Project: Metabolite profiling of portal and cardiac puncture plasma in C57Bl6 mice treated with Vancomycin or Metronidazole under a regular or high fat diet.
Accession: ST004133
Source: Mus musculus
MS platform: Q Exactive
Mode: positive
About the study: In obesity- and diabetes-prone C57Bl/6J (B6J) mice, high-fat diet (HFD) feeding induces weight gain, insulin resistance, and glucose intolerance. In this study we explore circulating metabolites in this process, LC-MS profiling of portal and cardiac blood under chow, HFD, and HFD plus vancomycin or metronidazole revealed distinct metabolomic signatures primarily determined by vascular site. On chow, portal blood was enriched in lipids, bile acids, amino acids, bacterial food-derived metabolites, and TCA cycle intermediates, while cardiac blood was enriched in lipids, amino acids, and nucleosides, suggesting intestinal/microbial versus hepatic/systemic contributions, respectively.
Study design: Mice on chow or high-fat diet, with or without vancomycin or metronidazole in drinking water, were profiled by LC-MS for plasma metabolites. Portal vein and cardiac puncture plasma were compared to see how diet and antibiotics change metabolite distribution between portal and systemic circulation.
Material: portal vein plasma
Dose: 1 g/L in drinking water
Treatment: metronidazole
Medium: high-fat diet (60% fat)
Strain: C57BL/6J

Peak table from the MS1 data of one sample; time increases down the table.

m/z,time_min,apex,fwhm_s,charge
102.127,4.62,9.1e5,11,-
137.045,4.63,3.5e5,5,-
214.084,4.63,2.0e5,2,-
332.329,4.63,9.9e5,8,1
167.153,4.64,1.9e5,16,-
262.072,4.64,2.8e5,10,1
75.099,4.64,1.7e5,20,-
304.297,4.64,1.7e6,8,1
83.060,4.64,7.3e5,7,-
118.049,4.64,5.9e5,5,-
76.039,4.64,4.4e5,4,-
85.028,4.64,3.3e5,11,-
261.129,4.64,2.4e5,9,1
565.406,4.64,1.9e5,5,2
706.146,4.64,1.5e5,4,1
102.127,4.65,9.9e5,2,1
198.096,4.65,8.3e5,8,1
285.088,4.65,5.4e5,8,1
180.086,4.65,4.7e5,8,-
171.185,4.65,3.6e5,11,-
261.088,4.65,3.2e5,28,-
139.122,4.65,2.8e5,17,1
248.093,4.65,2.7e5,2,-
122.096,4.65,2.5e5,10,1
163.059,4.65,2.3e5,9,-
162.075,4.65,2.2e5,11,-
536.387,4.65,2.1e5,4,2
210.096,4.65,2.0e5,8,-
276.072,4.65,1.8e5,7,-
150.054,4.65,1.6e5,4,-
100.111,4.65,1.6e5,37,-
368.422,4.65,1.6e5,6,1
262.178,4.65,4.8e5,14,1
186.221,4.65,4.1e5,7,1
168.065,4.65,4.1e5,3,1
513.296,4.65,2.5e5,2,1
228.267,4.65,2.3e5,7,1
536.262,4.65,1.7e5,3,1
259.073,4.65,1.7e5,6,-
81.017,4.66,1.4e6,1,-
507.366,4.66,1.7e5,3,1
538.277,4.67,1.4e6,3,1
80.020,4.67,1.3e6,1,-
482.290,4.67,7.6e5,3,-
515.311,4.67,6.7e5,3,-
81.025,4.67,3.9e5,1,-
501.285,4.68,3.0e5,2,-
520.306,4.68,2.3e5,2,-
576.327,4.68,2.0e5,2,-
198.042,4.68,1.7e5,2,-
556.326,4.68,1.5e5,2,-
126.021,4.68,2.5e6,2,-
496.270,4.68,2.2e6,5,1
168.031,4.68,1.4e6,2,-
226.036,4.68,6.3e5,2,-
483.273,4.68,5.1e5,2,-
450.264,4.68,2.3e5,2,1
500.300,4.68,9.0e5,2,1
478.259,4.68,5.5e5,2,1
497.301,4.68,5.1e5,3,-
339.287,4.68,4.0e5,2,-
208.026,4.68,2.1e5,1,-
282.277,4.69,5.9e5,2,-
483.294,4.69,5.3e5,2,-
337.271,4.69,4.7e5,2,-
361.271,4.69,2.4e5,2,-
594.308,4.70,2.4e6,2,1
139.053,4.71,7.2e5,5,-
558.287,4.71,6.5e5,2,-
157.027,4.72,1.6e6,3,-
159.038,4.72,1.1e6,1,-
157.040,4.73,1.5e6,3,-
407.308,4.73,1.1e6,3,-
639.722,4.74,9.7e5,2,-
157.041,4.75,2.1e6,5,-
362.250,4.75,1.3e6,5,-
159.988,4.75,3.7e5,5,-
168.065,4.76,1.5e6,4,-
81.014,4.76,1.6e6,6,-
533.172,4.76,4.0e5,4,-
284.204,4.76,1.1e6,1,-
240.179,4.76,8.7e5,4,-
639.711,4.76,4.6e5,7,-
384.232,4.77,4.4e5,2,-
158.041,4.78,5.3e5,6,-
239.147,4.79,2.5e6,9,-
101.003,4.80,1.5e6,6,-
284.204,4.80,3.9e5,2,-
159.927,4.81,9.7e5,5,-
161.026,4.81,5.2e5,8,-
256.174,4.81,9.8e5,2,-
639.717,4.82,8.2e5,3,-
151.061,4.83,1.6e6,2,-
151.095,4.83,8.5e5,1,-
391.099,4.83,1.3e6,2,-
157.041,4.83,1.0e6,3,-
139.053,4.83,4.2e5,2,-
159.869,4.83,3.1e5,2,-
159.989,4.85,2.8e5,4,-
159.930,4.85,8.1e5,6,-
639.726,4.86,7.3e5,2,-
163.059,4.87,1.2e6,9,-
145.049,4.88,2.2e6,10,-
137.045,4.89,7.0e5,2,-
386.144,4.89,5.7e5,2,-
97.028,4.90,6.6e5,3,-
300.199,4.90,2.3e5,3,-
85.028,4.91,1.4e6,10,-
366.099,4.91,4.6e5,2,-
127.038,4.91,9.9e5,7,-
79.048,4.92,2.0e5,2,-
519.295,4.92,1.9e5,4,-
561.352,4.93,6.3e5,3,-
79.036,4.94,3.5e5,2,-
483.273,4.94,3.0e5,3,-
518.291,4.96,5.6e5,5,-
159.928,4.96,2.1e5,5,-
408.193,4.96,1.5e5,1,-
536.321,4.96,8.2e5,4,-
482.269,4.96,7.7e5,3,-
500.292,4.96,7.0e5,4,-
465.263,4.96,2.6e5,2,-
538.278,4.97,2.1e6,6,1
271.090,4.97,7.7e5,2,-
146.979,4.97,3.3e5,11,-
204.085,4.97,2.7e5,1,-
171.185,4.97,2.6e5,2,-
97.028,4.98,5.8e5,4,-
137.045,4.98,2.8e5,2,-
244.077,4.98,4.3e5,5,-
609.431,4.98,2.5e5,3,2
109.028,4.98,2.2e5,2,-
531.307,4.98,2.0e5,2,-
154.049,4.99,8.3e5,5,-
651.529,4.99,3.5e5,2,1
144.065,4.99,2.3e5,1,-
639.710,4.99,2.0e5,2,-
136.039,4.99,3.9e5,2,-
101.003,4.99,1.8e5,2,-
204.055,5.00,5.7e5,6,-
154.068,5.00,8.8e5,4,-
344.080,5.00,2.5e5,3,-
625.514,5.01,7.0e5,3,1
580.412,5.01,4.6e5,3,2
383.113,5.01,1.7e5,2,-
341.302,5.01,1.6e5,1,-
130.049,5.01,1.7e5,6,-
630.542,5.02,3.6e5,4,-
366.099,5.02,2.1e5,4,-
613.514,5.02,1.9e5,3,-
552.395,5.02,1.7e5,2,-
227.149,5.03,5.0e5,4,-
599.499,5.04,2.0e6,3,1
535.329,5.05,1.9e5,2,-
522.371,5.05,3.5e5,8,-
248.111,5.06,3.0e5,7,-
551.894,5.06,2.5e5,6,-
660.466,5.06,2.9e5,5,2
151.096,5.07,8.0e5,71,-
601.515,5.07,7.8e5,3,1
551.392,5.07,3.9e5,7,-
74.096,5.08,1.7e6,1,-
81.025,5.08,7.5e5,7,-
268.102,5.08,2.5e6,6,-
474.324,5.08,2.3e5,6,1
466.172,5.08,1.8e5,1,-
631.946,5.09,3.3e5,6,-
494.204,5.09,1.8e5,2,-
269.105,5.09,3.1e5,5,-
575.499,5.10,1.4e6,3,1
152.056,5.10,5.9e5,5,-
631.445,5.10,4.4e5,6,-
577.515,5.10,4.2e5,4,1
522.873,5.10,2.8e5,2,-
493.350,5.10,2.8e5,6,-
226.127,5.10,3.3e5,4,-
202.052,5.11,2.4e5,5,-
172.096,5.12,4.1e5,6,-
711.498,5.12,2.9e5,7,-
414.174,5.12,1.6e5,2,-
190.106,5.12,6.5e5,8,1
602.425,5.12,6.0e5,8,-
239.147,5.13,1.4e6,28,-
416.282,5.13,3.2e5,6,1
390.102,5.13,1.7e5,2,-
391.099,5.14,5.3e5,3,-
162.075,5.14,7.2e5,11,-
263.072,5.14,6.4e5,13,-
256.174,5.14,5.9e5,23,-
602.927,5.14,4.2e5,7,2
307.024,5.14,1.6e5,5,-
284.205,5.14,4.1e5,17,-
682.980,5.14,3.1e5,6,-
240.151,5.14,1.7e5,18,-
80.020,5.15,1.6e6,2,-
260.073,5.15,5.4e5,13,-
573.404,5.15,5.7e5,7,1
145.169,5.15,1.9e5,8,-
531.307,5.16,1.7e5,3,-
74.096,5.16,2.5e6,5,-
711.999,5.16,1.8e5,6,-
83.060,5.17,9.2e5,21,-
328.230,5.17,4.8e5,7,1
219.025,5.17,2.9e5,5,-
212.088,5.17,2.2e5,4,-
283.173,5.17,1.0e6,8,-
81.025,5.17,4.2e5,1,-
196.125,5.17,1.7e5,39,-
305.155,5.18,2.1e5,6,-
464.329,5.18,2.1e5,3,-
300.199,5.18,2.1e6,8,1
320.094,5.18,7.0e5,5,1
184.057,5.18,4.1e5,7,-
140.999,5.18,4.1e5,14,-
682.477,5.18,3.8e5,7,1
573.905,5.18,3.7e5,7,-
544.384,5.18,3.6e5,9,-
299.116,5.18,2.2e5,6,-
358.241,5.18,1.9e5,5,-
166.071,5.20,6.0e5,5,-
81.025,5.20,4.0e5,1,-
298.112,5.20,1.5e6,7,-
653.458,5.21,4.6e5,8,2
80.020,5.21,1.5e6,4,-
103.050,5.21,4.4e5,8,-
544.886,5.22,2.0e5,8,-
273.046,5.23,1.0e6,9,1
235.091,5.24,3.0e5,7,-
217.103,5.24,1.5e5,21,-
182.984,5.24,3.4e5,7,-
85.039,5.24,2.2e5,25,-
515.865,5.24,1.7e5,8,-
505.386,5.24,1.6e5,3,2
100.075,5.25,2.2e5,70,-
280.148,5.25,8.2e5,8,-
625.440,5.25,1.6e5,6,-
238.092,5.26,2.8e5,6,-
733.512,5.26,1.7e5,7,2
140.999,5.27,4.1e5,60,-
515.363,5.27,2.4e5,9,-
86.096,5.27,1.8e5,1,-
532.291,5.28,1.8e5,3,1
158.096,5.29,2.2e5,5,-
624.437,5.29,5.5e5,7,2
595.417,5.29,4.7e5,8,1
240.179,5.29,4.1e5,62,1
257.111,5.29,3.8e5,5,-
81.025,5.29,3.1e5,4,-
80.020,5.29,1.0e6,3,-
83.060,5.30,9.4e5,5,-
704.491,5.30,3.4e5,7,1
704.992,5.33,2.4e5,7,-
81.025,5.33,2.6e5,4,-
550.625,5.33,7.7e5,4,1
233.062,5.33,5.2e5,6,1
566.396,5.33,3.7e5,8,1
296.043,5.33,3.2e5,19,-
211.043,5.33,2.6e5,14,-
518.350,5.33,1.6e5,5,1
522.594,5.34,2.1e5,3,-
675.470,5.34,4.3e5,7,-
595.919,5.34,3.1e5,8,-
190.992,5.34,1.6e5,11,-
223.987,5.35,2.6e5,67,-
173.077,5.35,2.4e5,19,-
486.342,5.35,1.8e5,4,2
675.972,5.36,3.3e5,7,2
566.898,5.36,2.2e5,9,-
130.158,5.36,1.1e6,5,-
529.043,5.36,1.7e5,7,-
80.020,5.38,7.6e5,2,-
646.450,5.38,4.4e5,8,-
527.400,5.38,2.1e5,3,1
190.049,5.38,4.8e5,4,1
509.696,5.38,2.2e5,7,3
537.376,5.39,2.0e5,10,-
98.984,5.39,1.6e5,4,-
727.005,5.39,1.9e5,7,-
460.308,5.41,1.7e5,6,-
216.084,5.41,7.6e5,77,-
196.153,5.41,3.4e5,25,-
245.946,5.41,1.6e5,5,-
646.952,5.42,3.0e5,8,1
114.091,5.42,2.2e5,70,-
220.062,5.42,2.1e5,7,-
144.008,5.42,2.7e5,5,-
173.127,5.42,2.5e5,4,-
726.504,5.42,2.3e5,7,1
81.025,5.42,1.9e5,4,-
323.001,5.43,1.7e5,3,-
219.009,5.43,6.7e5,5,-
120.011,5.43,5.3e5,5,-
203.034,5.43,1.9e5,6,-
158.026,5.44,1.1e6,76,-
183.112,5.44,6.6e5,5,1
226.109,5.44,5.8e5,5,-
342.137,5.44,4.7e5,1,-
162.075,5.44,4.6e5,2,-
180.087,5.44,3.3e5,4,-
223.964,5.44,2.9e5,5,-
364.118,5.44,2.2e5,2,-
617.429,5.44,3.5e5,8,2
122.026,5.44,2.4e5,5,-
132.076,5.45,2.0e5,1,-
163.132,5.45,6.5e5,73,-
466.313,5.45,2.2e5,5,1
708.141,5.46,1.6e6,4,1
130.158,5.46,9.1e5,2,-
544.053,5.46,1.6e5,8,-
312.128,5.47,7.9e5,5,1
451.154,5.47,3.0e5,3,1
543.718,5.47,1.7e5,7,-
226.081,5.47,1.8e6,4,-
181.052,5.47,1.4e6,5,-
222.096,5.47,1.2e6,13,1
112.050,5.47,3.2e5,4,-
155.053,5.47,2.7e5,5,-
248.062,5.47,2.5e5,4,-
342.137,5.47,2.0e5,1,-
204.085,5.48,1.2e6,14,1
697.483,5.48,2.8e5,7,2
588.409,5.48,2.5e5,9,2
126.054,5.48,1.9e5,64,-
524.371,5.48,1.9e5,8,-
138.054,5.48,1.7e5,13,-
774.536,5.49,8.8e5,3,1
780.581,5.49,7.7e5,8,1
227.084,5.49,1.8e5,5,-
81.025,5.49,1.7e5,3,-
86.282,5.49,1.6e5,3,-
290.083,5.51,2.1e5,5,-
524.706,5.51,1.8e5,6,-
168.122,5.52,1.6e5,63,-
215.092,5.52,1.7e6,78,-
345.229,5.52,2.9e5,6,1
140.106,5.52,2.4e5,14,-
668.463,5.53,3.3e5,8,1
549.413,5.53,2.1e5,3,-
559.388,5.53,1.8e5,10,-
344.225,5.54,1.8e6,6,-
790.531,5.54,1.0e6,3,1
724.521,5.54,2.2e6,3,1
792.546,5.54,1.8e6,3,1
505.024,5.54,2.7e5,5,3
361.340,5.54,2.4e5,4,-
327.199,5.55,2.3e5,7,-
80.024,5.55,1.3e6,9,-
186.075,5.55,3.5e5,13,-
668.965,5.55,2.1e5,8,-
360.336,5.56,1.0e6,4,-
205.067,5.56,7.4e5,9,-
362.333,5.56,3.7e5,3,1
136.061,5.56,2.8e5,5,-
387.355,5.56,2.0e5,3,-
782.598,5.56,1.1e6,4,1
388.391,5.56,4.2e5,3,1
428.246,5.56,2.2e5,10,-
766.530,5.56,2.2e6,4,1
385.086,5.56,2.1e6,3,1
244.077,5.56,1.4e6,20,-
639.944,5.56,1.9e5,8,-
85.393,5.56,1.8e5,3,-
639.442,5.58,2.7e5,8,-
84.945,5.58,1.6e5,3,-
754.567,5.59,2.3e6,3,1
750.536,5.59,1.7e6,3,1
539.046,5.59,2.0e5,9,-
740.516,5.59,2.7e6,3,-
728.552,5.59,6.2e5,3,1
394.321,5.59,1.5e5,3,1
81.017,5.60,2.5e6,3,-
83.060,5.60,7.2e5,3,1
267.153,5.60,6.6e5,7,1
332.307,5.60,2.6e5,6,1
741.520,5.60,1.3e6,3,-
342.370,5.60,2.1e5,3,-
726.537,5.61,5.0e5,3,1
474.203,5.61,1.9e5,3,-
719.496,5.61,2.3e5,7,2
700.521,5.62,5.3e5,3,1
745.492,5.62,2.8e5,3,1
758.598,5.63,6.2e5,4,1
742.532,5.64,1.9e6,3,1
276.068,5.64,3.4e5,4,-
82.726,5.64,1.7e5,3,-
130.158,5.64,8.7e5,4,-
519.699,5.64,2.3e5,8,3
366.289,5.65,5.4e5,4,1
581.329,5.65,2.2e5,3,1
348.323,5.65,2.0e5,7,1
610.421,5.65,1.9e5,7,2
539.381,5.65,1.8e5,6,-
185.127,5.65,7.7e5,4,1
760.612,5.65,2.6e5,4,1
730.568,5.66,1.6e6,3,1
81.017,5.66,2.5e6,3,-
732.583,5.66,7.8e5,3,1
83.060,5.66,6.8e5,3,-
226.142,5.66,2.8e5,7,-
690.475,5.66,2.4e5,8,2
